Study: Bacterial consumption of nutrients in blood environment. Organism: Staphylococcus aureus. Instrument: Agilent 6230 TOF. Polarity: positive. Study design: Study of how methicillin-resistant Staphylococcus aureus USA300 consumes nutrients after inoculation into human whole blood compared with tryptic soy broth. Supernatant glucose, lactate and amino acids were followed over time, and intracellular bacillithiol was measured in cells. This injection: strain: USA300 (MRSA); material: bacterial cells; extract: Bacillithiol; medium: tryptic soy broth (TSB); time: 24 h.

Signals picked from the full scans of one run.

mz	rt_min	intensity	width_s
501.381	1.82	7.0e3	67
575.416	1.82	6.9e3	9
257.122	1.83	3.5e4	9
199.075	1.83	3.0e4	6
585.273	1.83	2.7e4	238
478.295	1.83	2.2e4	62
661.252	1.83	1.3e4	5
321.132	1.83	1.2e4	4
197.058	1.83	1.2e4	7
492.308	1.83	1.1e4	7
517.363	1.83	8.2e3	24
614.490	1.83	6.9e3	168
312.124	1.85	5.2e4	9
453.156	1.85	3.2e4	5
171.052	1.85	2.8e4	6
309.125	1.85	2.2e4	8
453.207	1.85	2.0e4	5
260.134	1.85	1.6e4	5
337.153	1.85	1.5e4	16
177.092	1.85	1.3e4	8
589.234	1.85	1.1e4	4
402.155	1.85	1.1e4	5
290.143	1.85	1.0e4	8
479.289	1.85	9.9e3	27
339.131	1.85	9.7e3	8
284.126	1.85	9.7e3	7
432.279	1.85	7.0e3	10
450.272	1.85	6.1e3	10
589.444	1.85	6.1e3	61
394.360	1.87	2.7e4	264
370.121	1.87	2.2e4	6
281.153	1.87	1.8e4	4
833.395	1.87	1.3e4	205
472.152	1.87	1.2e4	5
228.138	1.87	1.1e4	6
320.229	1.87	1.0e4	6
588.458	1.87	9.8e3	167
176.140	1.87	9.5e3	11
921.446	1.87	9.4e3	295
1041.445	1.87	9.3e3	294
